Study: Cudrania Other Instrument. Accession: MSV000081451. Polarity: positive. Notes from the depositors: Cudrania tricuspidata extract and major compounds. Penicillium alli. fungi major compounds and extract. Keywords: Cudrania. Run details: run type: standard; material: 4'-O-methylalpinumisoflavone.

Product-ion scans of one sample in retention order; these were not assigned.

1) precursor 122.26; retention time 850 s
# m/z (Th)	Height
59.89	1
78.88	2
80.78	76
89.83	3
90.99	1
93.97	2
101.85	62
103.99	19
104.87	7
109.03	3
110.55	100
118.84	3
121.92	20

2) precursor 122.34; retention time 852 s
# m/z (Th)	Height
58.85	1
78.75	2
80.78	31
89.26	2
89.92	3
94.83	1
101.94	97
103.99	10
104.92	5
110.53	100
119.37	3
122.04	9

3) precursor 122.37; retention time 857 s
# m/z (Th)	Height
78.96	3
80.78	30
93.91	1
101.93	79
103.98	5
104.87	5
110.14	38
110.80	100
119.76	2
122.19	11

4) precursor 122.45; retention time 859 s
# m/z (Th)	Height
80.83	14
89.97	1
94.05	2
101.93	96
103.99	4
104.89	2
107.11	1
110.11	25
110.74	100
119.55	1
122.16	8

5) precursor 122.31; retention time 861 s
# m/z (Th)	Height
78.85	2
80.77	50
89.94	3
93.93	2
94.98	1
98.74	1
101.92	89
103.88	13
104.90	3
110.09	39
110.76	100
119.61	3
122.01	8

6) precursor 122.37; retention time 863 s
# m/z (Th)	Height
80.72	31
89.94	2
93.90	2
101.90	100
103.96	6
104.91	2
109.44	6
110.05	9
110.73	97
122.14	9

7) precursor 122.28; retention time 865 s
# m/z (Th)	Height
78.91	4
80.78	100
93.95	4
100.87	3
101.93	78
103.91	20
104.90	16
106.94	1
110.07	15
110.78	66
117.88	3
122.05	16

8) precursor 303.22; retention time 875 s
# m/z (Th)	Height
169.03	100
201.19	18
229.09	14
231.10	18
232.30	5
242.90	8
259.20	20
273.57	4

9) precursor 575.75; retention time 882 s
# m/z (Th)	Height
163.17	11
173.14	7
175.17	27
177.18	20
189.08	15
200.93	9
203.24	10
215.36	8
221.34	8
239.19	24
243.12	8
245.25	42
249.38	12
257.47	8
263.31	100
277.29	7
297.52	7
301.37	13
319.45	75
335.46	8
501.67	32
519.77	7

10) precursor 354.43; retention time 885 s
# m/z (Th)	Height
102.88	43
163.04	2
175.03	100
269.07	3
284.98	12
336.48	4
337.24	20

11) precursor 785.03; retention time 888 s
# m/z (Th)	Height
325.51	7
393.58	8
439.44	13
445.51	18
502.65	15
504.72	35
516.49	10
520.53	8
522.57	11
544.49	10
559.71	7
599.84	100
601.97	6
605.32	8
643.97	6
695.84	6
699.69	6
738.82	17
742.18	27
749.33	16
766.58	14
767.67	11

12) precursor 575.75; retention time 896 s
# m/z (Th)	Height
175.15	41
177.10	17
187.17	7
189.06	15
199.09	9
203.16	11
207.21	9
221.26	15
223.11	14
235.48	8
237.19	17
239.25	61
245.24	54
263.31	100
295.26	8
301.38	27
319.32	76
335.36	15
465.68	8
483.72	23
501.80	66
519.86	15

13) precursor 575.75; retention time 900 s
# m/z (Th)	Height
161.05	5
163.13	15
175.23	19
189.24	16
193.28	6
199.22	9
203.09	8
213.06	6
221.29	6
237.37	5
239.31	43
241.29	6
245.34	20
263.41	92
295.47	6
301.45	9
313.45	15
319.35	100
335.47	6
389.41	6
501.87	70
519.83	9

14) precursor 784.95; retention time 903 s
# m/z (Th)	Height
393.61	5
394.71	5
439.52	41
440.45	11
502.54	32
504.57	48
520.79	14
522.67	17
599.86	100
617.25	6
692.65	11
699.97	13
717.56	7
724.56	8
729.01	5
738.20	6
738.86	14
741.84	9
742.77	12
758.71	11
766.91	8
775.61	6

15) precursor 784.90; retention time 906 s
# m/z (Th)	Height
299.45	11
319.27	16
359.34	9
438.21	9
439.30	17
500.62	10
502.63	35
504.47	75
505.49	10
516.26	20
520.83	15
522.65	60
576.02	23
581.44	10
599.72	100
613.78	15
738.04	15
738.81	52
740.05	9
748.37	11
753.57	22
766.83	29

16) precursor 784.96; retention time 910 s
# m/z (Th)	Height
439.47	32
501.43	7
502.68	10
504.66	80
505.59	10
516.31	6
520.66	6
522.53	20
563.53	7
575.87	6
580.80	5
599.86	100
601.80	10
641.05	6
701.01	11
730.42	5
739.11	23
741.63	8
759.94	7
763.75	12
766.49	5
767.11	8

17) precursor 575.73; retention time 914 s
# m/z (Th)	Height
171.11	10
173.10	10
175.14	9
177.20	15
179.23	8
189.21	11
191.10	8
201.18	9
207.05	7
221.22	18
237.08	12
239.28	40
245.27	19
249.21	19
263.32	100
281.34	8
297.55	9
301.39	10
313.58	11
319.37	59
483.74	8
501.72	58

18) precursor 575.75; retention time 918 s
# m/z (Th)	Height
170.95	6
173.08	8
175.16	16
185.15	13
189.13	11
199.25	7
203.32	7
217.18	6
227.11	7
235.27	6
239.27	45
243.27	7
245.31	16
249.25	7
263.33	100
297.40	7
301.48	11
313.44	19
319.43	67
335.17	7
483.87	7
501.71	38

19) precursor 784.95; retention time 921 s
# m/z (Th)	Height
393.56	6
439.49	13
445.03	10
472.45	6
502.78	21
504.47	46
505.65	5
511.67	5
520.74	6
522.63	18
525.76	5
585.66	8
599.80	100
601.79	14
697.79	7
725.76	6
738.56	21
741.65	10
743.16	7
748.75	8
766.39	8
776.60	5

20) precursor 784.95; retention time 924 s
# m/z (Th)	Height
325.19	12
439.50	25
440.71	6
477.77	9
482.58	10
498.59	7
502.71	13
504.67	92
522.72	58
575.90	10
599.80	100
601.97	12
622.54	7
639.82	6
643.98	16
649.21	5
738.23	34
738.86	21
741.78	29
742.80	11
766.89	21
767.76	6

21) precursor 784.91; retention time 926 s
# m/z (Th)	Height
439.39	15
502.69	44
504.53	79
505.79	8
506.68	6
509.53	5
520.72	20
522.64	40
528.89	6
537.96	5
542.66	4
575.86	13
599.87	100
669.20	4
670.71	8
697.86	8
738.94	16
741.85	12
742.81	15
748.70	5
760.72	7
772.83	6

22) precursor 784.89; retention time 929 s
# m/z (Th)	Height
325.22	9
393.50	9
439.45	30
461.32	14
498.43	41
502.53	71
504.56	76
520.62	10
522.66	34
524.51	10
527.66	12
576.20	23
599.76	100
638.67	9
667.29	11
717.00	8
738.76	14
741.72	28
748.48	30
752.85	11
766.38	20
767.44	13

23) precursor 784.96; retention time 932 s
# m/z (Th)	Height
439.60	56
448.38	4
450.56	3
461.40	7
482.48	6
502.45	29
504.48	59
505.61	3
506.42	4
520.62	17
522.48	26
544.26	4
574.33	4
599.81	100
601.90	7
728.07	5
735.76	7
738.92	26
741.84	9
746.36	8
766.74	8
770.26	7

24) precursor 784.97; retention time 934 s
# m/z (Th)	Height
374.68	7
393.75	6
429.70	13
439.61	37
461.64	16
482.48	15
502.46	37
504.59	44
505.60	20
520.55	17
522.67	15
547.54	10
599.73	100
601.89	10
620.49	8
685.67	18
717.40	9
738.70	32
742.60	17
749.91	6
767.05	18
767.70	6

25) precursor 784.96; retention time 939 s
# m/z (Th)	Height
369.32	3
393.12	6
439.49	12
440.58	6
446.58	5
462.27	4
502.62	46
504.45	48
508.59	4
520.58	16
522.68	22
528.90	9
599.96	100
601.48	3
612.97	7
673.88	4
716.89	7
727.05	3
730.65	5
738.74	11
741.79	5
767.11	4

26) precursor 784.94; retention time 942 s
# m/z (Th)	Height
437.34	5
439.63	14
452.31	4
502.62	34
504.57	42
508.50	11
514.83	6
520.73	9
522.80	16
525.20	5
535.72	15
537.83	6
567.78	4
599.79	100
601.83	6
613.94	4
649.18	4
738.58	17
739.18	8
741.96	12
742.95	4
766.90	19

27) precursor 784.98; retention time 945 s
# m/z (Th)	Height
393.32	11
439.46	13
461.42	12
482.41	8
495.85	9
498.25	7
502.59	39
504.40	65
505.11	25
520.58	12
522.47	25
528.55	14
599.85	100
601.67	12
602.42	11
710.49	10
725.98	7
738.81	27
741.84	30
742.91	21
746.15	9
766.73	9

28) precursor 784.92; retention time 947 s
# m/z (Th)	Height
325.34	7
439.54	17
448.65	9
456.01	7
482.71	8
502.63	47
504.55	81
508.44	15
520.45	14
522.65	21
523.95	8
543.47	6
599.87	100
601.78	16
619.09	7
647.70	7
683.63	11
697.80	8
738.82	22
741.80	7
750.62	9
766.86	19

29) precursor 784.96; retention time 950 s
# m/z (Th)	Height
383.44	6
439.53	8
443.57	9
461.34	13
502.58	18
503.51	11
504.55	50
505.64	7
522.71	37
528.16	11
544.47	7
599.88	100
603.82	7
634.78	6
644.88	8
696.05	9
699.77	6
725.02	8
738.86	22
742.05	28
766.57	9
767.25	7

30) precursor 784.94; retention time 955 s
# m/z (Th)	Height
246.13	6
325.58	7
350.51	14
439.50	45
502.64	51
504.57	100
505.53	6
520.69	10
522.52	12
572.19	5
587.76	14
595.85	12
599.82	98
631.04	7
646.70	12
708.09	19
738.70	24
741.79	28
746.57	9
748.82	14
766.23	5
767.18	10

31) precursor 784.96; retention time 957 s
# m/z (Th)	Height
325.37	6
409.73	6
430.35	6
439.42	42
482.75	9
489.54	7
502.44	25
504.64	73
505.64	17
522.60	6
525.70	8
528.83	7
599.79	100
601.65	5
695.37	5
699.73	7
738.34	11
739.07	6
741.52	13
748.74	7
766.52	14
767.58	6

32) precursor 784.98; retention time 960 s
# m/z (Th)	Height
325.37	25
396.58	7
418.68	15
420.52	14
439.54	70
462.41	8
497.58	14
502.57	45
504.61	96
505.58	13
506.66	9
520.56	16
522.08	13
522.82	47
599.81	100
601.71	10
652.26	12
724.84	12
738.63	13
741.78	8
742.91	10
766.79	8

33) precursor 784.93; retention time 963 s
# m/z (Th)	Height
312.53	11
355.09	10
393.73	13
439.52	10
461.41	8
495.88	12
498.65	10
502.55	56
504.51	68
505.61	21
520.48	11
522.65	56
524.87	15
575.71	13
599.78	100
602.00	18
717.12	11
724.91	12
738.81	36
741.65	16
765.16	33
766.83	17

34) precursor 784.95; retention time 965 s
# m/z (Th)	Height
371.15	8
393.40	5
439.26	41
440.40	13
462.28	7
478.70	6
502.54	16
504.53	100
505.53	19
512.69	7
520.62	13
522.41	48
551.76	8
599.88	45
601.82	28
619.40	8
636.90	6
677.76	11
698.24	7
741.72	12
748.75	6
767.29	19

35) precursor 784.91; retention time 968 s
# m/z (Th)	Height
393.54	8
439.27	21
440.46	8
502.66	34
504.45	88
505.49	41
507.99	4
522.47	16
542.55	17
553.85	8
599.66	100
601.96	11
603.90	6
648.98	9
656.50	6
726.00	4
738.60	28
741.96	12

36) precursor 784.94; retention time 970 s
# m/z (Th)	Height
325.39	6
393.62	12
439.57	13
482.68	8
498.69	8
502.58	32
503.74	9
504.60	100
505.46	12
520.73	6
522.68	58
543.19	5
599.78	72
601.93	5
698.15	7
726.05	12
738.70	13
741.71	19
748.76	6
766.50	20

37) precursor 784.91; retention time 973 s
# m/z (Th)	Height
246.23	6
422.44	10
440.56	11
479.54	6
489.22	7
502.57	54
504.57	100
520.64	17
522.69	45
528.61	8
597.90	8
599.81	98
601.77	24
688.50	7
724.93	9
727.07	10
737.75	7
738.95	23
748.66	16
757.60	11
766.94	7
767.73	11

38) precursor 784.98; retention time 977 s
# m/z (Th)	Height
299.51	7
413.35	6
439.45	31
448.57	9
461.49	10
502.66	18
504.58	90
505.52	19
507.45	8
520.47	9
522.52	36
528.43	7
587.81	8
599.84	100
601.65	14
716.42	11
717.65	6
728.89	6
738.80	25
741.94	9
742.83	11
766.86	23

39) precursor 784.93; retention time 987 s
# m/z (Th)	Height
246.06	7
311.17	9
325.54	7
394.61	6
413.49	6
429.26	6
439.60	37
440.39	7
461.42	9
502.67	36
504.61	100
520.71	16
522.31	16
599.76	40
601.60	27
652.60	18
657.83	5
716.35	14
740.99	6
742.00	7
766.94	9
777.02	10

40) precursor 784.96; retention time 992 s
# m/z (Th)	Height
439.49	37
440.45	9
461.41	12
502.53	32
504.47	65
505.33	9
509.79	6
515.82	10
520.67	22
522.66	35
553.82	7
599.71	100
601.67	13
616.13	8
698.01	9
724.68	9
725.88	9
735.53	7
741.84	18
742.83	10
746.87	8
766.79	8

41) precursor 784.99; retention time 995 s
# m/z (Th)	Height
334.22	11
439.49	77
461.66	11
475.13	11
502.72	18
503.67	13
504.65	100
505.57	17
521.04	19
522.67	15
599.92	80
639.90	8
689.63	7
699.69	10
725.92	12
738.83	11
741.81	15
753.40	17
755.22	13
766.61	11
767.30	11
767.96	8

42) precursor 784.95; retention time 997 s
# m/z (Th)	Height
305.13	6
383.68	4
439.39	8
461.37	9
482.48	6
489.19	7
502.54	24
504.48	100
520.60	40
521.54	4
522.50	17
524.59	6
599.82	49
600.50	7
601.76	8
612.86	5
616.40	13
648.66	7
742.18	10
748.58	6
761.88	7
767.58	17

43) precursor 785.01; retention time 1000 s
# m/z (Th)	Height
440.47	17
502.57	33
503.51	6
504.60	100
520.75	14
522.65	36
528.74	7
535.82	5
569.53	8
577.45	7
579.54	7
599.66	60
601.80	13
603.14	5
697.93	5
699.80	34
725.50	16
726.82	5
741.80	38
742.88	14
746.56	7
766.85	10

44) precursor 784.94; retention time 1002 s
# m/z (Th)	Height
394.63	5
429.11	7
439.47	18
440.59	9
451.24	5
461.69	18
482.53	6
502.66	41
504.46	100
505.63	11
520.80	9
522.49	6
561.42	6
599.84	58
619.82	8
699.58	6
717.21	4
725.81	7
741.75	20
742.61	10
764.44	10
766.48	11

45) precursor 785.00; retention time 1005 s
# m/z (Th)	Height
371.27	9
412.20	11
439.49	56
443.55	13
448.63	8
451.81	10
460.05	7
461.42	20
502.67	32
504.60	44
522.69	19
587.91	6
599.84	100
601.86	13
615.54	12
619.24	7
633.61	7
679.28	6
696.00	6
697.96	6
724.84	8
741.74	18

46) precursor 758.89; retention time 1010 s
# m/z (Th)	Height
281.27	54
299.02	100
325.11	15
341.26	13
345.01	22
355.23	32
356.28	15
358.40	44
359.07	15
415.20	26
429.35	71
478.58	13
494.43	10
496.58	61
502.60	32
503.37	26
504.48	30
522.68	18
573.85	66
575.63	10
618.02	11
740.67	11

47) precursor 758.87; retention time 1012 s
# m/z (Th)	Height
221.00	8
267.03	16
281.58	29
299.07	100
325.17	6
358.89	14
415.29	11
429.29	67
447.51	10
494.32	8
496.57	18
502.61	21
503.26	25
504.75	14
573.86	38
617.97	8
660.83	8
691.29	7
721.40	6
725.12	8
740.80	6
749.32	15

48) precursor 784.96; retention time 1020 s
# m/z (Th)	Height
413.29	8
429.80	6
439.52	32
440.36	8
461.55	6
498.75	10
502.59	22
504.65	100
510.38	8
520.61	21
522.60	25
536.34	8
554.08	11
599.86	39
601.91	12
698.20	10
728.77	9
738.73	31
741.86	16
747.27	7
749.05	10
749.77	8

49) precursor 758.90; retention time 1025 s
# m/z (Th)	Height
267.01	29
281.10	13
282.75	5
298.93	100
355.24	10
358.79	12
359.90	7
415.18	9
429.36	30
430.52	7
478.56	9
496.49	14
502.60	38
503.35	21
573.84	55
575.87	7
577.12	12
617.70	17
690.77	8
697.54	8
715.84	8
741.10	15

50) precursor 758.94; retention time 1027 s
# m/z (Th)	Height
281.13	41
284.91	21
299.06	100
300.01	16
341.28	16
355.29	31
359.05	36
415.27	34
422.62	9
429.23	60
478.53	15
484.86	17
496.55	64
502.66	60
503.36	51
504.64	35
520.56	14
573.78	43
575.65	12
617.71	16
671.79	17
740.71	16

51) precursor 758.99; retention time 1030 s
# m/z (Th)	Height
241.19	13
265.71	14
267.13	10
281.14	25
282.98	28
285.30	10
299.02	100
341.16	14
359.06	20
418.88	11
429.31	9
496.54	24
502.54	24
503.32	27
504.59	10
539.72	12
573.74	18
617.80	23
660.70	11
681.16	10
690.65	15
740.87	10

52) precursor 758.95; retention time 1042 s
# m/z (Th)	Height
267.05	17
283.21	13
299.02	100
341.04	6
355.24	6
359.00	7
390.90	8
415.19	8
443.69	7
478.49	16
496.49	8
502.82	20
503.51	10
504.47	13
573.88	20
575.67	18
604.12	8
617.69	11
619.07	6
690.14	9
701.62	9
740.70	6

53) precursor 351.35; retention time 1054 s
# m/z (Th)	Height
120.99	2
133.92	3
148.99	10
174.96	7
189.06	3
201.08	4
203.08	3
218.00	3
219.07	2
277.24	8
295.30	5
297.29	2
305.28	6
318.24	2
319.32	2
321.22	7
323.29	4
333.21	100
334.23	23
336.14	32
337.28	6
351.30	2

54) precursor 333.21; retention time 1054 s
# m/z (Th)	Height
142.97	5
171.11	37
172.05	9
197.18	8
198.15	3
199.99	47
201.16	16
218.18	7
227.20	24
239.23	3
247.05	3
259.07	2
262.27	6
277.15	16
290.31	7
300.16	32
301.24	33
302.23	4
303.37	5
318.22	100
319.25	15
333.27	15

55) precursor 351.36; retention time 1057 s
# m/z (Th)	Height
133.96	2
149.03	9
175.06	7
189.03	3
201.10	5
203.10	3
218.08	4
277.25	8
295.28	4
297.28	2
304.19	2
305.24	6
309.29	2
318.28	2
319.29	3
321.29	6
323.32	3
333.22	100
334.33	20
335.22	2
336.24	29
337.33	7

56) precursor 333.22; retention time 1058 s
# m/z (Th)	Height
171.07	40
172.12	7
196.94	5
200.08	66
201.13	16
218.09	9
227.14	23
228.14	3
245.05	3
247.22	3
259.14	2
277.25	24
278.17	5
290.26	7
300.28	44
301.23	24
302.22	8
303.38	3
305.29	9
318.30	100
319.22	21
333.23	17

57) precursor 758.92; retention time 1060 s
# m/z (Th)	Height
265.15	10
282.80	18
298.77	100
300.03	12
358.55	11
359.86	12
382.20	16
429.33	47
476.44	10
478.57	41
494.88	11
496.65	76
502.91	87
522.89	10
537.71	12
563.34	12
573.57	22
575.86	46
593.74	13
617.93	22
623.15	25
698.16	21

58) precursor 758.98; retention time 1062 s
# m/z (Th)	Height
243.06	8
267.04	26
281.31	18
298.96	100
325.16	9
415.25	20
418.88	10
429.32	33
446.75	13
478.65	44
496.61	57
502.56	70
503.25	29
520.67	6
527.35	6
573.77	8
576.16	22
603.77	6
690.31	8
701.95	15
713.59	17
740.96	10

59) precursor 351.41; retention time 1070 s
# m/z (Th)	Height
277.20	2
281.17	11
282.26	1
285.20	4
294.47	1
295.30	7
297.11	100
298.24	17
305.18	3
307.32	1
309.19	60
310.18	12
318.33	1
321.20	1
322.26	11
323.25	31
324.27	8
333.25	76
334.29	17
336.21	23
337.28	5
351.38	3

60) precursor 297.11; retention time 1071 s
# m/z (Th)	Height
133.01	5
134.91	3
165.01	28
165.88	2
173.16	2
183.08	2
185.20	2
197.08	2
198.10	2
201.06	2
213.25	2
241.10	4
242.27	3
251.36	2
254.16	4
255.18	3
269.20	32
270.28	3
279.13	4
282.11	100
283.14	22
297.08	10

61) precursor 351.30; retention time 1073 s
# m/z (Th)	Height
218.22	2
236.15	2
281.15	9
282.28	2
285.17	3
295.20	8
297.17	100
298.24	21
305.16	3
307.30	2
309.18	68
310.19	11
311.19	2
318.32	1
321.36	2
322.19	11
323.22	38
324.29	7
333.23	84
334.23	18
336.25	28
337.26	5

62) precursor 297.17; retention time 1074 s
# m/z (Th)	Height
132.82	2
135.05	7
164.98	18
170.09	2
182.04	3
183.21	4
186.00	2
201.02	2
213.12	2
222.88	1
225.11	2
226.28	1
241.13	6
254.14	6
255.20	4
267.34	2
269.21	28
270.22	4
279.60	3
282.11	100
283.04	20
297.23	11

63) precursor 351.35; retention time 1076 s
# m/z (Th)	Height
277.30	1
281.22	10
282.24	2
285.16	2
294.47	2
295.30	8
297.14	100
298.23	17
305.20	2
308.22	1
309.19	55
310.28	11
318.27	2
321.42	3
322.26	14
323.21	33
324.25	7
333.25	66
334.23	18
336.22	24
337.26	5
351.35	3
